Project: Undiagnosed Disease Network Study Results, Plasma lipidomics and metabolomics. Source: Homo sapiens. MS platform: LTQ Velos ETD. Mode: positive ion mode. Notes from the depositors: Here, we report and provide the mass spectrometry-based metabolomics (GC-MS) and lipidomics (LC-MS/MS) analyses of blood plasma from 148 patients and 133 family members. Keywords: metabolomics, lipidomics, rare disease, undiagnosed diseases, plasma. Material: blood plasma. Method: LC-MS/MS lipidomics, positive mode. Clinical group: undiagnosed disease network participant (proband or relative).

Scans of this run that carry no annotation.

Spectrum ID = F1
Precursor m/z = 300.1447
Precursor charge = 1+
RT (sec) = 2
Ion m/z	Abundance
283.1371	100
282.1733	47
255.2185	24
152.9899	7
240.1658	7
125.0828	7
115.0732	6
229.2423	6
114.1561	6
228.1302	6
152.0406	6
280.7571	5
256.3085	5
164.9784	4
222.0629	4
268.1430	4
221.1172	4
72.0881	4
//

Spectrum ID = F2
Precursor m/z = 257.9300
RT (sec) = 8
Ion m/z	Abundance
216.8441	100
241.1100	86
240.0509	48
229.2194	44
234.9701	39
239.1047	37
98.9149	30
165.0352	30
150.9377	25
153.1674	24
166.1122	18
198.1076	17
139.1029	17
145.0303	16
223.1413	16
220.0484	16
182.1519	15
201.0530	14
155.0805	14
195.2056	14
214.1050	12
127.9468	10
197.1740	8
184.1048	8
96.0794	7
72.0753	6
106.0429	6
141.1121	5
//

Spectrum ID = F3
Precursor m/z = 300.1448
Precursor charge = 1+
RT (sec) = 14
Ion m/z	Abundance
283.0994	100
282.1273	32
106.1313	12
190.0131	12
222.2404	11
258.9470	11
226.0789	9
214.1553	8
264.0328	7
174.8639	7
210.0946	7
198.1558	5
137.1330	5
163.0789	5
138.1278	5
//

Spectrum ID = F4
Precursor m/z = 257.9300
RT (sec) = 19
Ion m/z	Abundance
241.1745	100
216.8186	71
114.0994	65
98.9708	57
239.2037	29
196.9362	26
198.1104	17
222.1438	15
187.2043	15
168.1705	14
184.1002	10
230.1919	10
182.8512	8
103.0861	8
138.1076	8
189.0428	7
151.1967	6
141.0308	6
180.1667	6
//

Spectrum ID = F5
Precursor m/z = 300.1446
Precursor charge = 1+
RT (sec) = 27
Ion m/z	Abundance
283.1353	100
282.2592	74
264.3162	17
244.1664	14
169.0114	12
92.8922	7
106.0843	6
218.1520	6
81.0696	6
211.2207	4
192.9512	4
164.9070	4
166.0739	4
//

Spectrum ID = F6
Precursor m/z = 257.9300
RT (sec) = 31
Ion m/z	Abundance
241.1329	100
216.9718	48
240.1407	47
156.0539	22
165.1024	17
239.1595	15
97.1100	15
147.0091	12
154.1259	11
196.0928	11
99.0322	9
106.9971	9
181.9306	8
234.8113	8
170.0652	8
183.2137	7
226.0844	6
201.1817	5
173.8140	5
184.1648	4
//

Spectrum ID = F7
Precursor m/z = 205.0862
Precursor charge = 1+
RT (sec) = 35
Ion m/z	Abundance
149.0019	100
187.1565	47
158.8959	30
105.0744	18
121.0368	14
//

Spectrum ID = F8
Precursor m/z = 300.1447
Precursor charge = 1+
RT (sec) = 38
Ion m/z	Abundance
283.0294	100
282.2041	23
300.1404	11
245.0833	9
127.0520	5
196.1891	5
255.1808	5
200.1645	4
//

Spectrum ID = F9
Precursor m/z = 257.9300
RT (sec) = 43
Ion m/z	Abundance
241.1478	100
183.1105	64
240.0630	48
239.1931	45
228.0316	32
149.1856	27
223.0875	27
99.0161	20
188.1116	18
155.2032	17
150.9967	15
149.9093	15
229.1569	14
235.1019	14
194.1662	14
201.1096	12
202.0947	12
212.9812	12
140.9754	10
117.1156	9
60.0551	8
226.2342	6
105.0671	5
178.0903	5
197.1042	5
121.1347	5
184.2313	4
167.1517	4
//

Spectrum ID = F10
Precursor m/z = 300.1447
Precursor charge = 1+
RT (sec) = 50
Ion m/z	Abundance
283.1483	100
282.1413	78
255.7567	12
240.2201	9
114.0882	8
199.8468	8
230.2812	7
272.2438	7
241.2244	7
201.9473	7
151.9806	7
156.1259	6
84.0347	6
270.0265	5
135.8518	5
184.1904	5
195.1118	4
//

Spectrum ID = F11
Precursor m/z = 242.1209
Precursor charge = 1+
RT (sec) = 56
Ion m/z	Abundance
224.2112	100
181.9663	62
201.0018	40
183.0865	39
154.1436	33
184.1762	28
178.1784	25
207.0461	24
95.1165	23
199.9408	23
206.1824	23
177.0842	18
112.0662	16
146.0053	12
225.2764	8
196.1326	7
180.9243	7
100.9371	6
111.1236	5
210.0031	5
//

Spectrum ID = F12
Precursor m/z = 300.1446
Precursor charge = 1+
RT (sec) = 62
Ion m/z	Abundance
283.0692	100
282.1222	44
106.1192	17
246.1247	13
265.1188	13
254.1933	11
123.9138	10
240.0896	9
222.1995	7
212.1430	7
193.1768	7
255.3171	7
257.1403	6
230.1031	5
168.0168	5
155.1375	5
178.1999	5
239.1883	4
//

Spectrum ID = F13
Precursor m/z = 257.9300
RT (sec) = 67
Ion m/z	Abundance
241.0986	100
216.8220	63
240.1334	27
116.9739	23
239.1864	22
137.0550	19
211.2218	16
212.0830	14
234.8875	13
144.0862	13
141.0124	12
147.0108	10
243.2762	10
139.0365	10
187.1494	9
98.0720	9
183.1388	9
98.9537	8
103.1308	6
198.0325	6
228.2169	6
213.0201	6
222.0883	6
237.0333	5
173.9245	4
//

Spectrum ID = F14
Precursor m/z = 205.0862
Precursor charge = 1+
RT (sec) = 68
Ion m/z	Abundance
149.0093	100
187.0966	38
121.0890	32
104.0999	29
163.2034	19
134.8908	17
123.0926	6
//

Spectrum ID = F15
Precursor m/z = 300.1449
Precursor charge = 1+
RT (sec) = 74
Ion m/z	Abundance
283.2217	100
282.2586	34
168.1336	19
258.1489	17
254.2146	13
256.2994	11
236.2564	10
226.2776	10
241.0453	9
272.0204	8
291.3581	7
113.0515	5
165.0068	4
266.1357	4
//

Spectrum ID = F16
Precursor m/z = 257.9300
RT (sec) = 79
Ion m/z	Abundance
216.8524	100
240.0853	60
98.9592	39
241.1244	35
213.1535	22
239.1537	18
114.0200	14
183.0776	13
198.2000	12
223.0478	10
234.9431	9
229.1244	9
170.1819	7
139.0137	6
233.2597	6
181.9641	6
212.0453	5
165.1584	5
96.1154	5
147.1097	5
185.0329	5
//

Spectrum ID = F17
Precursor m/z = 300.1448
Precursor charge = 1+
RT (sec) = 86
Ion m/z	Abundance
283.2227	100
167.8528	27
240.1329	20
265.1948	19
109.0012	10
172.1524	10
242.2008	10
257.1547	9
127.9798	9
224.2061	8
195.1876	8
183.1686	8
199.0304	7
269.1233	7
111.9264	7
198.0973	6
152.8462	6
259.0977	5
272.1738	5
100.1087	5
82.9189	5
165.8445	5
199.9919	5
201.9728	4
//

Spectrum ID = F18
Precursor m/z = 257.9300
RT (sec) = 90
Ion m/z	Abundance
241.1212	100
216.8795	74
240.2436	65
239.0315	52
137.0214	47
99.0869	45
183.8837	40
226.2609	39
152.0989	34
199.0801	24
216.1580	20
84.0236	19
221.9703	19
109.0002	18
141.1678	17
198.1151	13
97.9656	11
156.0450	11
212.9247	10
93.0980	10
94.9678	9
225.2336	8
195.0585	8
113.9562	8
134.9613	5
143.8982	4
//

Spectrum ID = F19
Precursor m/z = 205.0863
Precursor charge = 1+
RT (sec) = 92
Ion m/z	Abundance
148.9890	100
177.1955	23
187.2289	11
104.0096	7
104.9868	5
121.0765	4
//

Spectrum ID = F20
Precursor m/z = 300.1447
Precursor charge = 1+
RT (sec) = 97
Ion m/z	Abundance
283.1834	100
282.2123	36
240.7810	17
256.0847	11
106.0338	9
265.1664	8
272.2243	8
139.9344	7
226.1004	7
168.0898	5
180.1697	4
167.1332	4
//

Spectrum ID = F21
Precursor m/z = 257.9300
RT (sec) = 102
Ion m/z	Abundance
240.1613	100
241.1437	57
229.2657	49
216.9108	44
230.2345	25
198.1756	20
199.0918	14
215.0873	13
183.0792	13
98.9656	11
89.0825	11
109.0252	10
211.1113	10
181.0808	9
234.9763	8
233.0294	8
113.0841	8
239.2513	7
165.1701	7
210.1991	5
216.1205	5
161.1971	4
59.0773	4
131.0954	4
//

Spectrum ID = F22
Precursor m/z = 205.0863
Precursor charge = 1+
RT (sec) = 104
Ion m/z	Abundance
149.0303	100
187.1186	11
105.0735	9
161.0872	7
142.9962	6
//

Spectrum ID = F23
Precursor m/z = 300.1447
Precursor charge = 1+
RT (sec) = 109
Ion m/z	Abundance
283.1395	100
282.2061	56
200.1604	15
116.8742	14
240.0330	11
129.0555	11
240.8708	10
151.0264	10
265.1073	9
176.1921	8
199.1022	8
195.1037	8
264.1807	8
106.0496	6
236.2758	6
114.0146	6
165.1469	6
170.8105	5
139.0621	5
186.1381	5
208.9685	5
112.0056	4
//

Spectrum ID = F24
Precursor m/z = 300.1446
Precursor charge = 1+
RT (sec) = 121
Ion m/z	Abundance
283.0699	100
282.1501	64
240.8356	19
272.1981	11
168.0011	10
256.1500	10
243.3018	8
254.1886	7
199.1943	7
264.2487	7
226.1015	6
214.8450	6
237.1160	5
162.1149	5
149.0222	5
212.1416	4
196.1102	4
//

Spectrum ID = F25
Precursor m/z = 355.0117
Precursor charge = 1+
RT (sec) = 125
Ion m/z	Abundance
309.0105	100
294.9703	65
336.9329	58
292.9688	34
247.0780	14
311.0605	11
310.3384	7
239.0336	4
//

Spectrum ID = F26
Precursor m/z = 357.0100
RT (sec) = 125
Ion m/z	Abundance
357.0091	100
296.9877	17
311.0034	15
247.0929	10
267.0133	3
252.9977	2
295.0095	1
143.0819	1
313.0190	1
338.9981	1
310.0092	1
295.9945	1
//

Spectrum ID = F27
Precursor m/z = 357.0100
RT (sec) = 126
Ion m/z	Abundance
339.1416	100
311.0013	85
297.0262	54
294.9943	52
338.1232	20
312.0526	17
313.0828	16
265.3180	14
247.2129	12
296.1695	11
283.3481	10
241.0738	9
348.6942	7
310.1931	6
298.1764	5
299.1637	4
//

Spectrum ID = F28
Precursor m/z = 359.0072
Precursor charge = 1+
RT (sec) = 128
Ion m/z	Abundance
313.0152	100
341.0455	81
298.9521	48
297.0199	35
338.9961	17
298.0528	16
314.9843	11
241.8227	10
342.0955	7
331.3011	7
296.0854	6
247.0833	5
312.0045	5
243.0031	5
268.0550	5
270.1262	4
340.0190	4
//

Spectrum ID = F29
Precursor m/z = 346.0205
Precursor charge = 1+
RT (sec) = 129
Ion m/z	Abundance
302.0045	100
327.9261	13
283.9937	10
258.0010	10
214.0875	9
//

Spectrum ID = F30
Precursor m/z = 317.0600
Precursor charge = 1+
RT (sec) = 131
Ion m/z	Abundance
299.0722	100
271.0164	73
288.9820	31
256.1692	20
300.1139	7
256.9615	6
298.0281	5
213.8159	5
289.9638	5
//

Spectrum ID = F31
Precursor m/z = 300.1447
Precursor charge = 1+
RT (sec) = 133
Ion m/z	Abundance
283.1921	100
282.1960	65
268.1186	27
242.1204	23
254.2593	21
256.1311	17
170.0792	16
243.2059	15
225.1776	13
241.1385	12
147.1268	9
240.0331	8
237.1518	8
238.1279	8
258.2232	8
272.1503	7
182.8934	7
255.1044	7
167.8338	7
210.0583	7
216.0055	6
97.9687	6
218.7785	6
142.1721	5
230.1836	5
212.2176	4
156.1335	4
167.0751	4
//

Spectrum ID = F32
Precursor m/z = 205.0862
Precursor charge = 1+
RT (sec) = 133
Ion m/z	Abundance
205.0883	100
188.0721	14
130.0493	11
175.8552	8
104.0708	7
135.1158	6
//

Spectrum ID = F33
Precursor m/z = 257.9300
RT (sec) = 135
Ion m/z	Abundance
240.0912	100
241.1635	53
104.1025	43
239.0936	33
229.9636	26
211.1382	26
116.9563	21
161.1326	16
213.1952	15
141.9354	15
226.0806	14
210.2293	13
229.1119	13
214.1145	12
216.0152	12
212.2560	12
216.9010	12
199.0313	11
186.0912	10
59.0323	9
147.1193	9
123.1417	6
137.0066	6
98.9880	6
218.9679	5
179.0874	5
156.0263	5
200.1185	4
//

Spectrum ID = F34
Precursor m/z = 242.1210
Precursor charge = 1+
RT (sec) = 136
Ion m/z	Abundance
224.1490	100
225.0392	96
208.1420	28
200.0217	26
205.0572	21
151.0719	20
207.0723	20
150.1376	19
210.0307	19
184.1744	16
223.0940	13
226.2364	11
198.0263	8
141.1429	7
178.1300	6
183.0963	6
153.9685	5
179.0948	5
153.0066	5
188.0934	5
158.0188	4
//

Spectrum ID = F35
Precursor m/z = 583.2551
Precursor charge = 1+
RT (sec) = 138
Ion m/z	Abundance
297.1382	100
583.2629	80
565.2672	17
299.1437	11
566.2376	10
539.2792	5
285.1527	4
//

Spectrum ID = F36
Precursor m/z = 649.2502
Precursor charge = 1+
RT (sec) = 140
Ion m/z	Abundance
299.1394	100
301.1184	13
326.1266	10
429.1664	5
428.1577	4
//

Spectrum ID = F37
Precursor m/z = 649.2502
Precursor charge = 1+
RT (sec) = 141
Ion m/z	Abundance
299.1429	100
428.1195	31
631.1590	18
427.1389	15
531.2224	14
301.1304	13
429.2176	12
326.1364	9
549.2573	9
632.2167	7
471.1782	6
331.0594	6
231.1322	5
472.1499	4
445.2323	4
349.0738	4
//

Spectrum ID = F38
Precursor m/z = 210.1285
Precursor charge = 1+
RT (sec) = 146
Ion m/z	Abundance
192.0960	100
193.1022	47
191.0899	29
150.0854	17
151.0918	7
149.0792	5
//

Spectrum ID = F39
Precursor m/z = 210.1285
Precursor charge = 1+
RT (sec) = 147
Ion m/z	Abundance
192.0254	100
193.0146	50
191.0307	29
//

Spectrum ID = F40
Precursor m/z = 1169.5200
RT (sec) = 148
Ion m/z	Abundance
584.2434	100
585.1502	62
583.2039	42
1093.6309	10
1002.2776	6
586.0382	6
1111.2699	6
1050.1794	5
298.1353	5
827.2809	5
//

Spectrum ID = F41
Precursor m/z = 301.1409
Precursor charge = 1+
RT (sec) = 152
Ion m/z	Abundance
301.1438	100
240.2327	25
255.1132	21
283.1077	3
241.0980	2
//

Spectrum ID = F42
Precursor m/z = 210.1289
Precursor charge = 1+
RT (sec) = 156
Ion m/z	Abundance
192.0961	100
193.1022	46
191.0899	28
150.0853	16
210.1255	11
151.0917	7
149.0790	5
//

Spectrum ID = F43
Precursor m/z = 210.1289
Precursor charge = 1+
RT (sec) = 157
Ion m/z	Abundance
192.0411	100
193.0575	50
191.0565	25
//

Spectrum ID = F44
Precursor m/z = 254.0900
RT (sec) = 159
Ion m/z	Abundance
254.0929	100
149.1015	11
236.1337	3
237.1177	2
219.1070	2
204.1074	2
150.0854	1
172.0397	1
157.0609	1
//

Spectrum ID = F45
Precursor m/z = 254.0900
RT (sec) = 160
Ion m/z	Abundance
237.1202	100
236.1188	93
149.0735	67
219.0602	35
171.9607	26
222.1932	15
157.1038	8
195.1407	7
143.0629	4
//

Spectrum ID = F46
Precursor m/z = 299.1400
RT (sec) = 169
Ion m/z	Abundance
281.1026	100
282.1441	45
267.1496	40
211.1479	38
217.0673	37
253.1918	30
239.1348	29
271.0625	27
199.1444	22
225.1248	22
255.1493	20
134.8304	17
263.1525	17
210.1465	12
240.1701	12
167.1378	9
254.0078	9
241.0987	9
209.1364	9
184.0059	8
272.1557	8
184.8763	8
138.9616	8
227.1111	8
212.7915	7
284.1995	6
243.1640	6
115.0182	6
//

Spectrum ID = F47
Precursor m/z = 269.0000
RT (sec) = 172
Ion m/z	Abundance
104.9923	100
186.9958	29
186.9124	21
128.9536	5
//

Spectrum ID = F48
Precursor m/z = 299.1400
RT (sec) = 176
Ion m/z	Abundance
281.0863	100
271.0675	40
239.1166	33
221.1540	25
253.1406	20
258.1718	17
263.3083	14
194.9878	13
211.1109	12
197.2090	10
123.1490	9
257.1901	9
154.9127	8
225.1766	8
267.0611	8
193.0698	7
121.0336	7
164.9562	7
255.2440	7
207.0769	6
227.0195	6
183.1261	5
158.9943	5
282.1906	5
198.2000	5
180.9285	5
85.0859	5
259.1447	4
//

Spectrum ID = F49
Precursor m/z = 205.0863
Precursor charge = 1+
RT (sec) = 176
Ion m/z	Abundance
163.0947	100
205.0893	95
188.0714	28
164.9208	23
187.0759	17
178.9609	13
105.0328	9
177.0898	9
159.0861	6
195.0328	6
107.0844	6
//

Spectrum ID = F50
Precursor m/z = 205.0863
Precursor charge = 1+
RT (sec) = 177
Ion m/z	Abundance
148.9671	100
187.2054	30
188.0238	28
163.1645	22
177.1641	15
164.1317	9
132.9838	7
159.0645	7
123.1162	4
105.0833	4
//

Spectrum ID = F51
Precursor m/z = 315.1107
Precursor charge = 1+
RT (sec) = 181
Ion m/z	Abundance
255.1907	100
297.2722	56
254.2974	34
283.1683	32
256.1931	28
187.1967	16
287.2588	12
85.1173	12
269.2345	10
257.2979	8
153.0166	7
285.1046	6
274.2977	6
298.1651	5
227.2334	4
//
